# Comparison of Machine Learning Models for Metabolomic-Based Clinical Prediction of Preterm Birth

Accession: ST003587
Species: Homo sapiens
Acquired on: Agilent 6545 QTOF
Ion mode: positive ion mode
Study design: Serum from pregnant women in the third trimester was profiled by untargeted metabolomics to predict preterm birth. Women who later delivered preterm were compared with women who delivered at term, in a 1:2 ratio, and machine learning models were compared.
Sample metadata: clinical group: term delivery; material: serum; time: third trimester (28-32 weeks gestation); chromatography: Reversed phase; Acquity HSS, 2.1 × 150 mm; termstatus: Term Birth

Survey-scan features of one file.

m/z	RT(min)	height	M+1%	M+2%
251.175	3.59	1.2e4	12	-
300.216	3.59	8.6e3	13	-
201.109	3.61	8.9e3	8	-
181.084	3.62	5.9e3	-	-
154.084	3.62	1.8e3	-	-
239.088	3.63	1.7e3	-	-
183.063	3.63	3.8e3	-	-
199.094	3.64	2.9e3	-	-
215.089	3.65	1.8e3	-	-
114.092	3.68	1.3e5	4	-
136.073	3.68	4.6e4	4	-
277.152	3.70	3.8e4	9	-
255.170	3.70	1.7e3	-	-
256.190	3.71	5.9e3	11	-
305.156	3.72	1.2e4	9	-
213.110	3.72	6.0e3	9	-
287.160	3.73	3.0e3	-	-
231.120	3.73	3.7e3	-	-
200.164	3.73	1.7e3	-	-
141.091	3.74	5.4e3	9	-
227.089	3.74	1.4e4	7	-
123.081	3.74	2.5e3	-	-
374.204	3.77	1.7e4	13	-
225.110	3.77	2.9e3	12	-
261.121	3.78	2.0e4	8	-
233.126	3.79	2.0e3	-	-
190.084	3.79	1.6e3	-	-
545.293	3.81	2.6e3	25	-
205.084	3.81	2.0e3	-	-
453.245	3.82	1.8e4	39	-
430.230	3.82	3.6e3	21	-
221.078	3.83	1.6e3	-	-
527.283	3.83	2.0e4	19	-
271.115	3.83	3.4e3	-	-
196.041	3.83	3.4e3	-	-
201.101	3.83	2.4e3	-	-
179.118	3.84	5.1e3	10	-
130.159	3.84	4.6e4	6	-
179.068	3.84	3.5e3	-	-
188.070	3.85	1.8e3	-	-
247.144	3.85	8.9e3	13	-
269.126	3.85	6.8e3	13	-
239.089	3.85	4.6e3	8	-
275.146	3.85	4.3e3	12	-
211.094	3.85	3.5e3	11	-
246.169	3.85	1.7e3	-	-
209.078	3.86	9.2e3	7	-
202.180	3.89	4.4e4	7	-
212.128	3.90	5.3e3	12	-
181.084	3.91	2.2e3	-	-
201.110	3.93	1.9e4	6	-
122.097	3.93	2.2e3	-	-
246.170	3.93	2.0e3	-	-
374.204	3.93	2.0e3	17	-
316.212	3.94	1.2e5	11	1
234.111	3.94	1.8e5	7	-
214.007	3.94	2.0e3	-	-
349.183	3.95	1.0e4	12	-
277.152	3.96	5.5e3	12	-
122.059	3.96	1.7e3	-	-
223.094	3.98	4.0e3	12	-
291.168	3.98	2.1e3	-	-
261.121	3.99	1.6e4	9	-
515.283	3.99	1.8e3	26	-
217.097	4.00	2.3e3	18	-
195.088	4.00	4.4e4	6	-
245.135	4.02	3.6e3	10	-
154.123	4.04	4.4e3	10	-
197.078	4.04	3.0e3	-	-
638.351	4.05	1.3e4	-	-
275.146	4.05	9.1e3	10	-
156.081	4.05	4.5e3	-	-
656.361	4.05	2.1e3	-	-
272.186	4.06	9.0e4	9	1
485.272	4.06	1.0e4	18	-
242.175	4.07	6.2e3	12	-
185.079	4.08	1.9e3	-	-
639.354	4.09	3.2e3	-	-
388.220	4.09	3.0e4	13	2
182.079	4.09	8.6e3	8	-
299.146	4.10	4.4e3	13	-
213.110	4.10	8.2e4	6	-
211.094	4.10	3.0e3	-	-
319.172	4.11	2.4e3	-	-
171.099	4.12	1.3e4	5	-
317.206	4.12	4.9e3	14	-
541.298	4.12	2.9e3	-	-
393.209	4.15	8.9e3	13	-
193.084	4.15	2.7e3	-	-
388.221	4.17	1.0e5	14	1
366.238	4.17	3.4e3	18	-
287.100	4.17	3.1e3	14	-
344.194	4.17	2.3e3	19	-
265.118	4.18	1.8e3	-	-
539.269	4.20	2.6e3	52	-
105.033	4.20	2.1e3	-	-
215.126	4.22	3.4e5	6	-
277.096	4.22	6.6e3	10	-
116.049	4.22	2.6e3	-	-
239.125	4.23	2.8e3	12	-
